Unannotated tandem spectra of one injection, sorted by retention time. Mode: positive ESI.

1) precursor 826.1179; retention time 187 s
{146.0606, 30}; {188.0704, 412}; {189.0736, 47}
{205.0968, 168}; {206.0988, 32}; {622.0284, 1000}
{623.0300, 144}; {624.0311, 23}

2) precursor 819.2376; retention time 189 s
{146.0586, 38}; {159.0929, 29}; {188.0702, 884}
{189.0735, 120}; {205.0967, 1000}; {206.0999, 117}
{409.1821, 20}

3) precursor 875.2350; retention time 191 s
{118.0661, 81}; {132.1039, 69}; {136.0654, 80}
{146.0609, 83}; {148.0020, 52}; {160.0996, 57}
{187.9572, 68}; {188.0698, 1000}; {188.1154, 68}
{189.0721, 159}; {190.0785, 87}; {191.0832, 54}
{205.0965, 644}; {206.0946, 175}; {217.0245, 68}
{227.0761, 103}; {259.0152, 63}; {274.1225, 52}
{317.0719, 65}; {319.1783, 58}; {336.0340, 70}
{394.0586, 59}; {439.1466, 58}; {463.1048, 178}
{464.1038, 150}; {465.1072, 177}; {465.1714, 54}
{466.1113, 55}; {467.1591, 54}; {487.2072, 57}
{500.0800, 59}; {520.0758, 54}; {524.0551, 81}
{628.1500, 54}; {705.0923, 66}; {707.4014, 57}

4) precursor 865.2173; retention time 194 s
{136.0612, 673}; {137.0723, 92}; {152.0543, 44}
{153.0613, 40}; {188.0687, 197}; {205.0945, 177}
{206.0952, 30}; {216.0942, 53}; {217.0868, 51}
{229.8629, 37}; {232.0877, 37}; {233.0907, 43}
{306.0415, 39}; {324.9911, 33}; {332.0743, 1000}
{333.0757, 120}; {335.2798, 33}; {384.0034, 33}
{457.0633, 40}; {459.1273, 30}; {461.0945, 33}
{471.0909, 31}; {492.0630, 59}; {510.0734, 292}
{511.0732, 112}; {526.0800, 41}; {537.1404, 32}
{549.6406, 31}; {562.1763, 37}; {661.1301, 178}
{662.1312, 58}; {663.1048, 54}; {663.1400, 48}
{676.2440, 33}; {723.1527, 44}; {724.1952, 41}

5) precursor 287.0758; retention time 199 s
{94.0398, 61}; {95.0252, 103}; {95.0462, 24}
{97.0293, 80}; {98.0327, 30}; {112.0506, 619}
{112.0783, 35}; {113.0538, 28}; {116.0711, 23}
{119.0368, 45}; {136.0616, 1000}; {137.0630, 61}
{146.0611, 58}; {176.0726, 22}; {188.0716, 43}
{189.0800, 25}; {233.0567, 26}; {251.1750, 22}

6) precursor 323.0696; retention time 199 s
{95.0617, 74}; {101.0226, 59}; {110.0386, 54}
{112.0487, 100}; {116.0687, 54}; {119.0367, 181}
{126.0770, 85}; {136.0620, 1000}; {137.0632, 124}
{138.0196, 60}; {142.1278, 57}; {143.0728, 57}
{146.0604, 174}; {147.0674, 78}; {153.0442, 54}
{164.9282, 63}; {167.0108, 61}; {170.0495, 67}
{174.0364, 73}; {185.0549, 63}; {188.0683, 130}
{189.0821, 67}; {190.0827, 57}; {195.1171, 59}
{198.1031, 56}; {205.0974, 82}; {215.1278, 60}
{222.1160, 77}; {232.9664, 74}; {245.9318, 57}
{255.1073, 59}; {258.0789, 56}; {263.9452, 140}
{285.1615, 56}; {292.2080, 70}; {294.1077, 59}

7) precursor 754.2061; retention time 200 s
{95.0257, 70}; {97.0312, 216}; {98.0344, 29}
{112.0506, 1000}; {114.0478, 22}; {129.1158, 24}
{130.0868, 23}; {147.0432, 23}; {164.0433, 21}
{205.1084, 20}; {208.0392, 23}; {211.0582, 26}
{226.0774, 28}; {227.0584, 22}; {227.0842, 27}
{244.0940, 94}; {245.0919, 40}; {307.0349, 30}
{309.0298, 25}; {309.1137, 21}; {323.0823, 29}
{329.0760, 23}; {410.7501, 20}; {458.9784, 25}
{470.2757, 36}; {477.4389, 22}; {550.1121, 149}
{551.1203, 58}; {552.1797, 22}; {622.0279, 46}
{623.0352, 39}; {657.1158, 21}

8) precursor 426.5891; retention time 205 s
{83.0614, 176}; {86.1001, 116}; {93.0432, 122}
{97.0275, 128}; {101.0722, 102}; {103.0712, 101}
{110.0717, 1000}; {112.0501, 228}; {116.0739, 99}
{120.0860, 101}; {129.1030, 153}; {130.1038, 104}
{138.0821, 111}; {151.0863, 122}; {155.0926, 215}
{166.0603, 118}; {166.0922, 145}; {175.0844, 133}
{181.0675, 107}; {186.1217, 99}; {196.1053, 102}
{197.0977, 127}; {209.1355, 111}; {220.1138, 147}
{226.0739, 113}; {237.1335, 137}; {249.0958, 104}
{260.1430, 121}; {266.1244, 171}; {309.1729, 125}
{359.2361, 115}; {360.8844, 110}; {361.2054, 133}
{362.2049, 115}; {372.2420, 113}; {380.1696, 105}

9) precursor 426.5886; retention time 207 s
{98.0272, 62}; {110.0280, 66}; {110.0718, 1000}
{113.0730, 55}; {129.1003, 104}; {136.0619, 134}
{155.0908, 124}; {156.0851, 91}; {157.1055, 58}
{166.0623, 115}; {168.1240, 63}; {171.1493, 71}
{181.0622, 73}; {186.1219, 90}; {195.0105, 137}
{198.0872, 64}; {220.1059, 77}; {221.1052, 73}
{229.1669, 64}; {234.1846, 56}; {237.1347, 121}
{238.1412, 112}; {249.1004, 104}; {254.1701, 112}
{266.1171, 143}; {289.2175, 66}; {336.1794, 57}
{337.1970, 94}; {339.6957, 76}; {349.8817, 58}
{350.7352, 56}; {351.2256, 92}; {359.2356, 98}
{360.8723, 95}; {410.2561, 64}; {412.1834, 62}

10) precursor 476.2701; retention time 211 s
{86.0974, 324}; {98.9963, 136}; {102.0571, 125}
{112.0367, 217}; {112.0517, 200}; {129.0614, 129}
{129.1022, 514}; {130.0863, 574}; {137.0592, 138}
{139.0445, 125}; {147.1132, 670}; {153.0596, 226}
{165.0152, 261}; {167.0344, 1000}; {168.0322, 169}
{173.1291, 328}; {181.0587, 225}; {195.0113, 891}
{196.0139, 134}; {197.0078, 148}; {199.0688, 645}
{199.1013, 134}; {200.0783, 138}; {201.1240, 561}
{202.0792, 127}; {216.1106, 405}; {217.0806, 207}
{229.1177, 154}; {240.0292, 154}; {246.1780, 226}
{260.1951, 445}; {284.1822, 134}; {294.1465, 148}
{312.1572, 190}; {363.1646, 142}; {476.2703, 777}

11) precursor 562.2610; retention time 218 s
{129.1031, 39}; {162.0224, 27}; {162.1160, 21}
{163.0399, 171}; {171.1197, 20}; {180.0882, 1000}
{181.0900, 100}; {190.0933, 24}; {211.9345, 21}
{234.1112, 56}; {251.1378, 169}; {252.1411, 35}
{312.1314, 61}; {388.1523, 20}; {406.0686, 23}
{471.2548, 22}

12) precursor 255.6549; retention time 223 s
{49.0393, 81}; {93.0431, 217}; {95.0636, 140}
{103.0591, 89}; {106.9958, 120}; {110.0715, 1000}
{111.0721, 193}; {114.0944, 107}; {117.0367, 142}
{122.0572, 79}; {122.0801, 124}; {124.0888, 79}
{124.9962, 87}; {129.1018, 412}; {136.0916, 85}
{141.1007, 91}; {148.0429, 75}; {150.9945, 75}
{155.0844, 89}; {156.0779, 852}; {157.1071, 87}
{159.0653, 118}; {163.0381, 150}; {165.0506, 93}
{166.0612, 89}; {167.0954, 91}; {169.0880, 77}
{171.1524, 95}; {183.0546, 152}; {185.0076, 132}
{190.9511, 101}; {197.0854, 91}; {210.1637, 93}
{220.1168, 79}; {222.1243, 87}; {237.1341, 77}

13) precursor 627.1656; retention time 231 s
{86.0935, 141}; {99.0557, 160}; {112.0521, 125}
{129.1035, 320}; {136.0623, 1000}; {152.0569, 691}
{164.0127, 137}; {173.1260, 427}; {201.1215, 141}
{213.1288, 135}; {223.1213, 151}; {227.0339, 195}
{232.0799, 151}; {235.1412, 139}; {236.0935, 153}
{269.1349, 139}; {278.1252, 141}; {290.0028, 135}
{303.0518, 443}; {310.1759, 211}; {315.1602, 390}
{333.0541, 197}; {362.0788, 357}; {381.2046, 135}
{395.1803, 167}; {407.1826, 130}; {424.2214, 153}
{458.1037, 225}; {459.1170, 144}; {462.9397, 130}
{492.1104, 137}; {542.0158, 250}; {624.0340, 789}
{624.3384, 626}; {625.0276, 190}; {625.3318, 362}

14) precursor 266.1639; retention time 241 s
{84.0817, 39}; {105.0337, 25}; {112.1125, 185}
{123.0452, 1000}; {124.0477, 92}; {129.1381, 47}
{137.0594, 39}; {165.0547, 124}; {222.1128, 497}
{223.1159, 63}

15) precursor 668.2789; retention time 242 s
{123.0435, 48}; {165.0541, 23}; {167.0340, 119}
{209.0432, 76}; {222.1119, 441}; {223.1147, 64}
{266.1624, 51}; {293.1856, 722}; {294.1890, 156}
{295.1909, 31}; {310.2116, 33}; {317.0650, 1000}
{318.0686, 190}; {319.0704, 42}; {335.0763, 116}
{336.0806, 23}; {367.2673, 47}; {479.1169, 100}
{480.1212, 28}; {531.3176, 413}; {532.3195, 189}
{533.3217, 40}; {625.1740, 115}; {626.1790, 39}

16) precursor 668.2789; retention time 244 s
{112.1145, 38}; {123.0435, 71}; {124.0512, 24}
{129.1004, 27}; {165.0530, 50}; {167.0348, 208}
{168.0365, 45}; {171.1058, 25}; {177.0114, 23}
{195.0335, 26}; {209.0428, 89}; {222.1126, 538}
{223.1152, 74}; {266.1632, 86}; {289.0793, 24}
{293.1862, 693}; {294.1910, 154}; {295.1920, 32}
{296.1333, 27}; {310.2149, 27}; {317.0656, 1000}
{318.0683, 182}; {319.0725, 39}; {335.0753, 159}
{336.0796, 32}; {359.0755, 27}; {367.2681, 39}
{479.1158, 125}; {480.1246, 43}; {513.3068, 29}
{514.2991, 27}; {531.3174, 562}; {532.3192, 258}
{533.3327, 53}; {625.1725, 115}; {626.1830, 29}

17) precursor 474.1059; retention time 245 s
{83.0642, 27}; {86.0969, 49}; {106.0481, 33}
{110.0716, 148}; {112.0515, 33}; {119.0491, 29}
{121.0120, 31}; {126.0558, 30}; {129.1026, 55}
{136.0762, 38}; {147.0408, 38}; {149.0060, 40}
{155.0894, 36}; {161.0608, 41}; {166.0405, 29}
{175.1178, 36}; {178.1305, 38}; {185.0907, 53}
{185.1684, 62}; {187.1091, 35}; {192.9976, 44}
{193.0892, 31}; {195.0110, 1000}; {196.0135, 122}
{197.0085, 40}; {202.1206, 33}; {213.1590, 34}
{220.1082, 32}; {225.1014, 30}; {240.0357, 46}
{260.2000, 52}; {286.1357, 40}; {304.1353, 49}
{317.0665, 29}; {435.2309, 29}; {472.3374, 36}

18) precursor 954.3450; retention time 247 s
{125.0574, 70}; {133.0678, 51}; {142.0848, 133}
{143.1164, 102}; {147.0431, 212}; {148.0469, 45}
{160.0959, 312}; {171.1140, 46}; {182.0818, 50}
{200.1017, 470}; {201.1065, 58}; {228.1317, 61}
{271.1755, 669}; {272.1817, 101}; {281.1495, 271}
{286.1355, 54}; {299.1712, 1000}; {300.1742, 138}
{302.3518, 50}; {308.0974, 82}; {309.0934, 140}
{317.0678, 74}; {317.2064, 55}; {322.1462, 97}
{352.1846, 52}; {456.2791, 59}; {462.2401, 90}
{478.2640, 100}; {480.2443, 626}; {481.2475, 278}
{482.2480, 72}; {488.3083, 72}; {535.6302, 46}
{638.3824, 57}; {787.2496, 46}; {954.3337, 50}

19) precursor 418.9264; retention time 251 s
{84.0795, 299}; {86.0985, 185}; {110.0712, 237}
{111.1122, 153}; {112.0866, 352}; {115.0850, 286}
{120.0804, 520}; {123.0480, 219}; {127.0860, 162}
{129.1021, 1000}; {136.0739, 435}; {171.1506, 403}
{175.1226, 226}; {185.1655, 226}; {186.1257, 298}
{187.1075, 196}; {199.1458, 354}; {211.1286, 185}
{212.1388, 158}; {227.0601, 164}; {242.1514, 171}
{254.1029, 209}; {279.1553, 173}; {283.1360, 177}
{283.7009, 186}; {315.2123, 290}; {342.2211, 224}
{350.7286, 405}; {351.2211, 301}; {359.2440, 299}
{364.2144, 164}; {372.7341, 200}; {373.2544, 153}
{392.8600, 153}; {408.2466, 254}; {408.7488, 217}

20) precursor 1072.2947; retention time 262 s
{111.0447, 33}; {147.0436, 563}; {148.0463, 58}
{167.0335, 1000}; {168.0367, 96}; {169.0492, 65}
{185.0434, 62}; {209.0411, 55}; {211.0230, 30}
{213.0925, 42}; {214.0520, 73}; {231.1011, 45}
{232.0631, 48}; {237.0396, 37}; {258.0419, 238}
{259.0524, 39}; {275.0898, 68}; {277.0707, 58}
{284.0781, 52}; {293.1012, 613}; {294.1055, 116}
{295.0817, 35}; {311.0747, 50}; {313.0906, 37}
{317.0646, 167}; {318.0713, 41}; {329.0845, 128}
{335.0743, 276}; {414.1201, 62}; {420.0939, 89}
{459.1279, 262}; {460.1314, 65}; {479.1179, 51}
{780.2036, 36}; {1054.2853, 36}; {1072.2974, 34}

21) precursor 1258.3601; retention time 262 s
{147.0442, 533}; {148.0448, 59}; {162.0217, 61}
{167.0338, 822}; {168.0374, 62}; {169.0497, 92}
{179.0476, 213}; {189.0322, 154}; {209.0442, 96}
{211.0255, 60}; {213.0910, 53}; {233.0586, 66}
{275.0923, 101}; {289.0487, 55}; {290.0791, 58}
{293.1011, 667}; {294.1047, 112}; {308.0901, 1000}
{309.0919, 196}; {315.0611, 181}; {317.0637, 241}
{329.0854, 86}; {335.0759, 220}; {400.1165, 80}
{418.1264, 99}; {444.1047, 105}; {459.1274, 298}
{460.1305, 61}; {470.1385, 137}; {471.1393, 60}
{479.1160, 102}; {600.1834, 202}; {762.2386, 55}
{804.2081, 86}; {966.2656, 60}; {1258.3561, 129}

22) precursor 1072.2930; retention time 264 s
{111.0463, 50}; {147.0437, 621}; {148.0475, 64}
{167.0334, 1000}; {168.0363, 72}; {169.0487, 48}
{185.0444, 58}; {209.0412, 58}; {213.0892, 44}
{214.0533, 117}; {232.0626, 78}; {250.0740, 75}
{257.0797, 64}; {258.0424, 329}; {259.0525, 48}
{275.0894, 129}; {276.0938, 43}; {277.0706, 70}
{284.0809, 89}; {293.1013, 730}; {294.1052, 117}
{295.0784, 63}; {317.0634, 251}; {318.0663, 76}
{329.0831, 143}; {331.0803, 46}; {335.0745, 333}
{336.0770, 71}; {414.1201, 144}; {420.0952, 138}
{459.1260, 233}; {460.1289, 47}; {479.1160, 86}
{576.1752, 47}; {892.2289, 68}; {1054.2875, 59}

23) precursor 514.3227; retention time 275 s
{84.0818, 249}; {86.0976, 558}; {110.0723, 489}
{129.1022, 474}; {132.0994, 254}; {133.0606, 254}
{136.0752, 259}; {145.0529, 198}; {147.0450, 326}
{147.0741, 346}; {155.0879, 277}; {156.1046, 205}
{157.0934, 240}; {159.0910, 210}; {165.0543, 200}
{167.0341, 815}; {169.1332, 691}; {173.1257, 363}
{175.1187, 249}; {183.1497, 1000}; {185.1669, 235}
{195.1493, 198}; {197.1279, 708}; {201.1258, 242}
{205.1211, 254}; {209.0938, 271}; {211.1430, 963}
{212.1433, 301}; {226.1628, 203}; {310.2139, 645}
{311.2103, 351}; {317.0658, 284}; {415.2547, 474}
{439.2761, 220}; {442.2260, 247}; {445.2053, 203}

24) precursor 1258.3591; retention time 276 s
{111.0438, 61}; {147.0438, 988}; {148.0475, 118}
{167.0340, 919}; {168.0367, 87}; {169.0486, 61}
{179.0487, 253}; {189.0324, 169}; {209.0428, 110}
{211.0242, 64}; {231.0993, 90}; {233.0589, 86}
{275.0905, 218}; {277.0687, 90}; {290.0781, 67}
{293.1016, 1000}; {294.1055, 156}; {295.0821, 74}
{299.0755, 73}; {308.0907, 835}; {309.0938, 179}
{310.0866, 66}; {315.0656, 192}; {317.0636, 96}
{329.0860, 127}; {335.0742, 368}; {336.0804, 87}
{400.1148, 60}; {418.1265, 117}; {444.1054, 112}
{459.1277, 581}; {460.1297, 119}; {470.1422, 64}
{600.1877, 119}; {966.2659, 72}; {1258.3531, 212}

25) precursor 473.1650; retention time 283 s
{86.0974, 40}; {91.0545, 25}; {107.0513, 35}
{110.0693, 39}; {111.0431, 40}; {112.0493, 35}
{119.0487, 79}; {120.0797, 46}; {129.1021, 103}
{136.0749, 57}; {139.1005, 26}; {147.0438, 1000}
{148.0479, 136}; {157.1013, 27}; {163.0378, 60}
{163.0808, 26}; {169.0486, 40}; {169.1400, 28}
{173.0625, 32}; {185.0954, 26}; {187.0781, 34}
{187.1109, 27}; {199.1811, 41}; {209.0456, 105}
{213.0864, 30}; {226.1176, 29}; {243.1412, 27}
{257.0822, 40}; {272.1761, 34}; {293.1007, 188}
{294.1021, 33}; {317.0652, 187}; {318.0706, 65}
{323.1312, 26}; {340.1711, 26}; {456.2523, 30}

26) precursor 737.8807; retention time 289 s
{86.0995, 33}; {120.0803, 69}; {129.1032, 80}
{133.0606, 56}; {169.0645, 30}; {171.1121, 73}
{186.1261, 36}; {189.0847, 45}; {199.1075, 63}
{213.0869, 123}; {217.1325, 164}; {230.1138, 1000}
{231.1164, 146}; {245.1272, 129}; {268.1270, 67}
{287.1727, 42}; {303.0489, 34}; {317.0645, 91}
{328.2299, 33}; {346.1759, 62}; {387.1888, 45}
{415.1785, 45}; {444.2021, 30}; {457.2742, 50}
{514.2986, 32}; {534.2498, 34}; {536.3064, 28}
{562.2487, 37}; {566.7809, 44}; {585.3342, 32}
{609.3303, 52}; {609.8265, 30}; {616.3202, 31}
{664.3403, 45}; {684.4009, 48}; {737.8802, 309}

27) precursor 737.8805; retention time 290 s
{120.0814, 71}; {129.1011, 81}; {133.0602, 78}
{143.1191, 33}; {147.0424, 107}; {167.0331, 51}
{171.1117, 35}; {186.1228, 65}; {199.1058, 104}
{211.1409, 38}; {213.0895, 88}; {215.1447, 36}
{217.1341, 132}; {230.1134, 1000}; {231.1167, 126}
{245.1294, 39}; {268.1317, 42}; {293.1885, 33}
{303.0498, 47}; {317.0639, 71}; {344.1972, 32}
{371.1593, 43}; {397.1736, 42}; {457.2836, 45}
{527.2468, 33}; {545.2846, 33}; {563.2427, 33}
{566.7863, 50}; {609.3312, 54}; {622.0290, 41}
{664.3423, 39}; {684.4030, 35}; {685.4102, 46}
{728.8693, 37}; {730.3564, 35}; {737.8782, 324}

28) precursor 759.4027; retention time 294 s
{84.0836, 182}; {110.0722, 169}; {129.1017, 418}
{130.0537, 121}; {130.1047, 137}; {147.0448, 385}
{147.0763, 420}; {183.1483, 262}; {195.1156, 134}
{198.1289, 147}; {200.1391, 120}; {226.1200, 157}
{227.1023, 239}; {228.1343, 190}; {244.1288, 141}
{246.1429, 429}; {287.0556, 204}; {303.0479, 146}
{313.1502, 198}; {317.0673, 358}; {326.1730, 402}
{327.1752, 120}; {340.1880, 218}; {341.1448, 215}
{356.1906, 239}; {358.1715, 263}; {471.2516, 144}
{491.2508, 150}; {568.3027, 139}; {637.3317, 233}
{683.3315, 165}; {686.3652, 144}; {686.8598, 180}
{687.3829, 120}; {754.3887, 122}; {759.3987, 1000}

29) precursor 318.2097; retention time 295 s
{84.0794, 200}; {85.0811, 120}; {86.0940, 183}
{91.0532, 194}; {98.0668, 140}; {102.0946, 140}
{109.0646, 122}; {110.0762, 185}; {111.0965, 134}
{119.0486, 270}; {120.0606, 122}; {120.0822, 100}
{126.1261, 151}; {127.0882, 98}; {128.0674, 100}
{129.1018, 1000}; {130.0471, 94}; {130.0702, 102}
{130.1025, 238}; {135.0893, 172}; {136.0755, 987}
{137.0795, 180}; {142.1219, 102}; {189.0876, 91}
{195.1644, 107}; {197.1071, 98}; {224.1768, 290}
{234.2246, 100}; {241.1664, 140}; {260.1990, 147}
{270.1868, 125}; {272.0887, 109}; {273.1490, 111}
{292.6875, 111}; {302.0522, 94}; {315.7103, 143}

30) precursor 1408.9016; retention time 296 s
{317.0655, 1000}; {318.0681, 196}; {319.0708, 40}
{479.1175, 348}; {480.1206, 80}; {481.1231, 21}
{771.2123, 352}; {772.2139, 163}; {773.2175, 38}
{933.2649, 701}; {934.2694, 376}; {935.2702, 101}
{936.2758, 31}

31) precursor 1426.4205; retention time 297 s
{147.0421, 21}; {293.0985, 49}; {317.0652, 1000}
{318.0684, 214}; {319.0690, 35}; {335.0738, 67}
{479.1171, 351}; {480.1200, 84}; {481.1244, 25}
{771.2104, 434}; {772.2133, 158}; {773.2226, 53}
{933.2637, 845}; {934.2665, 460}; {935.2679, 196}
{936.2715, 43}; {963.2713, 33}; {973.2536, 52}

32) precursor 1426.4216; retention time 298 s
{209.0434, 21}; {293.1014, 29}; {317.0656, 1000}
{318.0681, 184}; {319.0691, 37}; {335.0763, 38}
{479.1169, 334}; {480.1202, 95}; {771.2123, 336}
{772.2145, 159}; {773.2168, 53}; {801.2267, 31}
{933.2642, 741}; {934.2659, 363}; {935.2711, 156}
{936.2780, 41}; {963.2706, 41}; {964.2735, 33}
{973.2590, 34}

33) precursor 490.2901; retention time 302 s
{86.0987, 200}; {98.0572, 150}; {102.0530, 221}
{120.0798, 201}; {126.0525, 384}; {127.0542, 157}
{129.1007, 866}; {132.0998, 146}; {136.0749, 181}
{157.0973, 155}; {159.0924, 221}; {167.0322, 233}
{169.1320, 863}; {171.0729, 350}; {183.1464, 938}
{184.1507, 175}; {189.0846, 339}; {195.0760, 156}
{197.1262, 603}; {211.1395, 261}; {213.0878, 197}
{217.0788, 155}; {226.1541, 1000}; {227.1576, 149}
{231.1667, 168}; {254.1504, 182}; {257.1677, 145}
{268.1286, 153}; {280.2033, 152}; {296.1209, 233}
{302.7115, 142}; {317.0656, 181}; {328.2224, 578}
{329.2202, 152}; {339.2403, 155}; {394.2737, 137}

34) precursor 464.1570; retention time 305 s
{98.0322, 39}; {99.0438, 46}; {103.0531, 168}
{104.0611, 46}; {110.0722, 38}; {116.0718, 43}
{120.0820, 145}; {129.1001, 76}; {131.0486, 1000}
{131.0849, 43}; {132.0520, 58}; {133.0522, 38}
{136.0738, 42}; {139.0887, 53}; {147.0447, 122}
{156.0738, 42}; {159.0901, 38}; {163.0760, 287}
{169.1348, 132}; {173.1331, 72}; {185.1015, 43}
{187.0769, 40}; {188.0692, 39}; {193.1169, 50}
{197.1301, 105}; {201.1195, 46}; {219.1445, 45}
{229.1096, 39}; {236.1118, 58}; {243.1292, 59}
{253.1619, 39}; {266.1578, 44}; {317.0648, 327}
{318.0691, 45}; {351.1738, 42}; {433.2539, 42}

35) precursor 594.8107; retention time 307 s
{84.0814, 329}; {119.0528, 285}; {120.0802, 902}
{129.1021, 1000}; {136.0773, 442}; {141.1047, 392}
{147.0466, 496}; {169.1012, 273}; {175.1185, 460}
{183.1519, 285}; {197.1288, 321}; {201.1212, 350}
{226.1218, 270}; {227.1106, 338}; {243.1395, 347}
{287.1504, 282}; {357.1863, 294}; {376.1937, 353}
{425.2135, 329}; {429.2492, 359}; {432.1287, 525}
{433.1328, 329}; {486.2551, 970}; {486.7551, 593}
{487.2596, 475}; {539.2576, 635}; {540.2613, 353}
{542.7953, 353}; {559.3089, 344}; {594.8098, 416}

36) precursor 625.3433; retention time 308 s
{120.0801, 61}; {129.1024, 34}; {136.0748, 31}
{147.0426, 23}; {175.1154, 24}; {191.1177, 26}
{219.1114, 20}; {233.1270, 42}; {269.9343, 33}
{289.9452, 31}; {291.9385, 22}; {331.9587, 41}
{351.9567, 30}; {371.9797, 21}; {393.9661, 63}
{413.9739, 43}; {415.9751, 33}; {455.9872, 46}
{475.9932, 48}; {477.9916, 81}; {478.9894, 30}
{540.0035, 148}; {541.0066, 58}; {558.0151, 52}
{622.0276, 1000}; {623.0298, 401}

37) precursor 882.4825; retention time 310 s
{86.0971, 36}; {116.0709, 76}; {117.0753, 19}
{129.1003, 15}; {147.0441, 25}; {185.1649, 164}
{186.1710, 18}; {213.1592, 561}; {214.1621, 98}
{229.1535, 722}; {230.1568, 54}; {281.2201, 21}
{293.1013, 27}; {317.0601, 25}; {326.2424, 540}
{327.2469, 109}; {328.2432, 25}; {331.0760, 15}
{441.3050, 402}; {442.3095, 144}; {443.3078, 23}
{866.4874, 15}; {880.4821, 23}; {882.4817, 1000}

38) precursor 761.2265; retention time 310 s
{86.0982, 28}; {111.0425, 59}; {119.0463, 31}
{120.0806, 32}; {129.0563, 30}; {129.1044, 27}
{147.0433, 1000}; {148.0468, 85}; {165.0565, 33}
{169.0470, 33}; {185.0938, 46}; {187.0747, 35}
{205.0483, 32}; {213.0886, 66}; {214.0929, 30}
{223.0594, 62}; {231.1017, 40}; {234.0169, 50}
{247.0594, 26}; {249.0387, 978}; {250.0399, 174}
{251.0429, 33}; {257.0779, 27}; {275.0875, 80}
{289.0695, 39}; {293.1012, 571}; {294.1049, 109}
{307.0787, 43}; {317.0585, 27}; {377.1189, 25}
{411.0890, 231}; {412.0869, 59}; {463.2813, 22}
{469.1315, 69}; {470.1415, 22}; {622.0219, 31}

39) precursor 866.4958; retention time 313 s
{147.0453, 10}; {147.0762, 5}; {156.0810, 6}
{185.1684, 7}; {249.0404, 9}; {276.1300, 5}
{293.1030, 6}; {317.0662, 8}; {469.1321, 6}
{808.4423, 9}; {866.4953, 1000}

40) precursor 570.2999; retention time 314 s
{86.0965, 47}; {91.0554, 60}; {102.0539, 49}
{110.0710, 44}; {112.0872, 44}; {119.0493, 70}
{120.0820, 82}; {129.1014, 93}; {130.0848, 46}
{133.0597, 76}; {136.0752, 1000}; {137.0783, 109}
{138.0904, 47}; {147.0434, 44}; {147.1115, 103}
{156.1018, 75}; {172.0712, 51}; {181.0609, 49}
{183.1127, 273}; {183.1491, 71}; {187.0696, 38}
{201.1227, 526}; {202.1249, 43}; {207.1125, 41}
{227.0665, 96}; {229.1180, 67}; {233.0914, 77}
{244.0908, 53}; {251.1015, 78}; {279.0964, 89}
{346.7132, 48}; {350.2183, 52}; {446.7333, 177}
{447.2379, 88}; {470.2734, 54}; {503.2778, 62}

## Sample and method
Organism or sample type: Solanum tuberosum
Acquired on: maXis Impact
Treatment: Baked
Strain: Purple Majesty
Material: potato tuber
Method: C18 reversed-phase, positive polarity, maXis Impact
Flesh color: Purple
Study: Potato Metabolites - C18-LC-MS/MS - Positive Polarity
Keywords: Potato metabolites
Accession: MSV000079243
